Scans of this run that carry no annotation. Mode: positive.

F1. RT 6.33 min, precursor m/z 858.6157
• 316.1857:1000
• 317.1889:167
• 758.4741:56

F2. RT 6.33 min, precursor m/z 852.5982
• 310.1688:88
• 311.1263:242
• 316.1858:1000
• 328.1792:174
• 399.2170:87
• 581.3834:785
• 582.3862:275
• 752.5160:116
• 757.4709:848
• 758.4741:366

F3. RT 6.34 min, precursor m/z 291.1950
• 109.9922:170
• 128.0013:193
• 223.1345:190
• 241.1454:362
• 259.1543:394
• 266.1784:903
• 267.1834:165
• 277.1651:142
• 284.1890:1000
• 285.1925:185

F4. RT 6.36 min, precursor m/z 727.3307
• 133.0859:14
• 277.2176:13
• 282.2780:9
• 313.2737:120
• 314.2787:22
• 454.2975:24
• 625.3970:25
• 626.4008:18
• 627.3947:32
• 727.3307:1000

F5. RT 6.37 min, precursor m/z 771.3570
• 133.0859:15
• 155.0097:12
• 277.2142:16
• 313.2745:93
• 314.2772:23
• 393.2395:20
• 669.4207:28
• 670.4171:32
• 671.4242:39
• 771.3563:1000

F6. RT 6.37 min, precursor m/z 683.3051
• 121.0645:12
• 133.0840:12
• 165.0917:12
• 233.1872:23
• 277.2168:22
• 316.1870:12
• 563.3588:19
• 583.3699:8
• 681.3867:10
• 683.3043:1000

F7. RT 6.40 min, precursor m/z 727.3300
• 133.0856:32
• 216.0626:40
• 282.2783:54
• 313.2737:566
• 314.2771:106
• 393.2382:45
• 436.2790:91
• 454.2930:213
• 455.2930:36
• 727.3299:1000

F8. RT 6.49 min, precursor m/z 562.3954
• 89.0612:317
• 121.0654:497
• 133.0855:1000
• 147.0801:262
• 165.0919:616
• 177.1118:522
• 219.1737:881
• 263.1981:709
• 264.2028:293
• 522.3150:260

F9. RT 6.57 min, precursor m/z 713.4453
• 133.0862:6
• 713.4456:1000

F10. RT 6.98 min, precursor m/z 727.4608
• 727.4609:1000

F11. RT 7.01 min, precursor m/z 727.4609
• 651.4075:11
• 727.4603:1000

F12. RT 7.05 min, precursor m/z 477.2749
• 87.0446:69
• 121.0660:31
• 165.0913:49
• 227.1255:26
• 233.1903:34
• 257.1271:21
• 407.2077:22
• 417.1920:21
• 474.2651:62
• 477.2741:1000

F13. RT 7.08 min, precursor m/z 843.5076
• 87.0448:10
• 234.1933:6
• 277.2159:7
• 839.5502:8
• 840.5583:13
• 843.5079:1000

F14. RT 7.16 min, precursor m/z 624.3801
• 393.9711:16
• 455.9862:16
• 475.9933:16
• 477.9892:28
• 540.0070:72
• 558.0148:24
• 622.0287:691
• 624.3802:1000

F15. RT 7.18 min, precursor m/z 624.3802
• 393.9701:25
• 455.9886:22
• 475.9931:26
• 477.9890:42
• 540.0062:117
• 558.0161:40
• 622.0286:959
• 624.3799:1000

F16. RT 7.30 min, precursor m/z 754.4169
• 86.0070:8
• 133.0850:18
• 193.0848:15
• 233.1916:8
• 277.2146:13
• 278.2172:9
• 343.2185:7
• 695.4415:7
• 751.4587:11
• 754.4179:1000

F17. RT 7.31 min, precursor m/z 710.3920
• 133.0865:6
• 165.0892:8
• 174.0560:7
• 193.0887:11
• 233.1891:7
• 277.2160:15
• 278.2191:7
• 651.4116:10
• 707.4484:11
• 710.3908:1000

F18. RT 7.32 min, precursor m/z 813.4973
• 101.0596:9
• 193.0852:32
• 233.1900:6
• 234.1918:5
• 277.2130:9
• 810.5526:9
• 811.5350:5
• 813.4970:1000

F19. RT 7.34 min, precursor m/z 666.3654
• 121.0650:8
• 133.0852:6
• 174.0557:5
• 233.1909:7
• 277.2158:9
• 607.3820:19
• 608.3735:5
• 663.4139:7
• 666.3654:1000

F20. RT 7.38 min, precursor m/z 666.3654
• 177.1124:11
• 193.0817:20
• 233.1910:16
• 269.0405:13
• 277.2162:25
• 607.3815:26
• 663.4582:16
• 664.4285:14
• 664.4656:21
• 666.3646:1000

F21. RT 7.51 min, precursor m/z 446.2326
• 115.0719:21
• 277.2160:20
• 317.2102:30
• 334.1077:29
• 387.2545:29
• 443.3376:59
• 446.2323:1000

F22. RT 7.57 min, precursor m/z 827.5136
• 115.0763:34
• 277.2145:13
• 823.5551:11
• 824.5577:10
• 825.5866:11
• 827.5135:1000

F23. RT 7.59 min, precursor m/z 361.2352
• 248.1048:53
• 317.1736:117
• 361.2338:1000

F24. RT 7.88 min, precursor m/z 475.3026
• 128.9535:15
• 181.0834:11
• 182.0842:11
• 251.0461:135
• 252.0489:25
• 307.1106:99
• 308.1118:20
• 363.1740:104
• 364.1789:34
• 475.3038:1000

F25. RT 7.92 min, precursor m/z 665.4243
• 129.0903:38
• 130.0938:13
• 133.0860:22
• 149.0995:12
• 277.2216:16
• 325.2118:16
• 662.4564:11
• 665.4239:1000

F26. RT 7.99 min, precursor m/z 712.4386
• 87.0450:11
• 89.0586:16
• 133.0852:41
• 177.1076:13
• 325.2126:13
• 669.4186:15
• 709.4528:59
• 710.4492:20
• 712.4376:1000

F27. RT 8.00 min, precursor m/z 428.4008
• 123.1163:62
• 135.1195:68
• 369.3560:54
• 371.1678:50
• 386.3801:380
• 387.3805:198
• 428.4014:1000

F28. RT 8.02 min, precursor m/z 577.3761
• 89.0604:17
• 129.0912:22
• 164.0087:35
• 177.1112:16
• 233.1920:27
• 277.2100:22
• 519.2678:18
• 577.3762:1000

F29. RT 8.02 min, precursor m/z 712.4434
• 133.0878:56
• 166.0931:44
• 646.8958:50
• 668.4173:64
• 668.9233:158
• 669.4209:44
• 709.4520:75
• 712.4434:1000

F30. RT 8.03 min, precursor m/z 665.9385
• 89.0607:245
• 133.0867:1000
• 166.0942:297
• 239.1081:192
• 325.2191:336
• 663.4438:190

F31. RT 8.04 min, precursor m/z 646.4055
• 89.0614:27
• 124.0813:13
• 133.0837:17
• 177.1141:25
• 184.1106:11
• 213.0923:10
• 419.2239:11
• 612.3576:13
• 644.0095:16
• 646.4033:1000

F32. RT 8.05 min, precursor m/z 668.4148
• 89.0633:23
• 133.0882:24
• 233.1915:15
• 624.8842:21
• 625.3919:15
• 665.4244:40
• 668.4163:1000

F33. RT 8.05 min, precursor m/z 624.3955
• 393.9742:22
• 455.9927:23
• 476.0004:25
• 477.9937:42
• 540.0120:116
• 558.0221:38
• 622.0352:1000
• 624.3898:71

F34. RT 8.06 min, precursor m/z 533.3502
• 120.9663:45
• 164.0102:25
• 277.2130:15
• 533.3494:1000

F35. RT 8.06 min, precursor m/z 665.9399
• 133.0863:1000
• 233.1932:520
• 277.2188:382
• 624.3948:502
• 624.8989:648
• 663.4590:446

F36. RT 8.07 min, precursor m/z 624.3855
• 393.9698:28
• 413.9769:21
• 455.9880:25
• 475.9947:31
• 477.9897:45
• 540.0062:128
• 558.0175:43
• 622.0290:1000
• 624.3854:76

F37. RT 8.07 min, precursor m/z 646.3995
• 644.0183:20
• 646.3960:1000

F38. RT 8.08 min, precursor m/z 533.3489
• 164.0078:118
• 233.1876:44
• 277.2156:48
• 533.3438:1000

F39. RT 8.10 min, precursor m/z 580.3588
• 80.9483:21
• 128.9546:20
• 133.0841:19
• 184.0740:14
• 213.0903:21
• 239.1097:14
• 519.2599:18
• 577.3802:35
• 578.3671:31
• 580.3582:1000

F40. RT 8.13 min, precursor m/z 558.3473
• 128.9525:25
• 239.1082:23
• 261.1263:30
• 558.3453:1000

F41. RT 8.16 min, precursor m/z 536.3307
• 215.0893:56
• 282.2784:70
• 497.2808:67
• 533.3483:168
• 534.3477:92
• 536.3321:1000

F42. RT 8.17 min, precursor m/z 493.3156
• 80.9473:46
• 239.1098:43
• 493.3125:1000

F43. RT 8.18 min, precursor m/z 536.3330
• 281.2924:80
• 282.2783:127
• 533.3402:106
• 536.3322:1000

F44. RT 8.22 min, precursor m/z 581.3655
• 301.2113:298
• 581.3663:1000

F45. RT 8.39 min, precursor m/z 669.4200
• 163.1101:30
• 327.2246:40
• 667.4021:52
• 669.4189:1000

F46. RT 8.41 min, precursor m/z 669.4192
• 82.9467:38
• 327.2260:56
• 334.3142:95
• 667.4042:41
• 669.4199:1000

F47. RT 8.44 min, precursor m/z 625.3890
• 393.9697:35
• 413.9775:26
• 475.9949:32
• 477.9895:58
• 540.0068:113
• 541.0085:26
• 558.0155:35
• 622.0283:1000
• 623.0314:261
• 625.3927:58

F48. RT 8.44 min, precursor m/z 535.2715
• 278.2194:117
• 282.2842:166
• 496.2853:174
• 535.2692:1000

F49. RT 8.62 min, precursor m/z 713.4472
• 711.4550:51
• 711.5130:107
• 713.4436:1000

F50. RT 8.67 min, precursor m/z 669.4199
• 89.0596:36
• 184.8897:38
• 667.4030:67
• 667.9171:71
• 669.4177:1000

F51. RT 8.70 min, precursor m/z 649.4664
• 226.2489:46
• 227.2573:25
• 254.2073:29
• 268.2803:58
• 298.2407:32
• 546.8424:26
• 646.3970:156
• 646.9007:68
• 647.4026:42
• 649.4659:1000

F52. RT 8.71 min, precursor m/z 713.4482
• 117.0895:54
• 133.0847:69
• 306.2797:49
• 681.4133:58
• 713.4445:1000

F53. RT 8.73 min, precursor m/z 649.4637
• 135.1171:42
• 226.2515:35
• 268.2751:75
• 346.7913:32
• 646.3972:112
• 646.8959:64
• 647.3943:54
• 649.4642:1000

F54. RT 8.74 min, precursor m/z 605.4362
• 254.2115:23
• 298.2376:50
• 602.3708:73
• 602.8728:117
• 605.4387:1000

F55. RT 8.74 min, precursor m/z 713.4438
• 681.4203:50
• 681.9245:75
• 710.3993:48
• 711.4330:127
• 711.5269:53
• 713.4484:1000

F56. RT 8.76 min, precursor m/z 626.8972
• 478.0032:45
• 542.0109:53
• 623.0340:133
• 623.8924:37
• 624.0331:605
• 624.3888:71
• 624.8875:86
• 625.0286:55
• 625.3928:1000
• 626.8975:510

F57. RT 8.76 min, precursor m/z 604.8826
• 254.2118:23
• 255.2127:21
• 298.2434:20
• 502.8087:60
• 503.3135:26
• 601.3796:21
• 601.8769:39
• 602.3719:105
• 602.8771:78
• 604.8860:1000

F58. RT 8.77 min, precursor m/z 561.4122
• 184.8919:89
• 298.2460:53
• 558.3438:57
• 559.1281:55
• 559.5345:60
• 561.4127:1000

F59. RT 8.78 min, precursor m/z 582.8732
• 254.2100:32
• 277.2165:24
• 298.2345:35
• 480.7925:56
• 481.3004:53
• 558.0215:27
• 580.3589:161
• 580.8606:109
• 581.3672:1000
• 582.8731:818

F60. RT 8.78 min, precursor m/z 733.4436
• 133.0854:52
• 233.1943:43
• 703.4390:45
• 730.4677:88
• 730.9751:50
• 733.4435:1000

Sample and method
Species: Homo sapiens
Mass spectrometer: maXis
Preparation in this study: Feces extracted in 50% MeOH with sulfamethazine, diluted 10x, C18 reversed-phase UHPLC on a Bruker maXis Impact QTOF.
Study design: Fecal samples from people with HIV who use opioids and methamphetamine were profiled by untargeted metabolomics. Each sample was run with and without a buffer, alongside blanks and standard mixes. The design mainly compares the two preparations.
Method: C18 RP-UHPLC, Bruker maXis Impact
Extract: 50% methanol
Clinical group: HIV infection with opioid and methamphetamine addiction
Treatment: with buffer
Material: feces
Data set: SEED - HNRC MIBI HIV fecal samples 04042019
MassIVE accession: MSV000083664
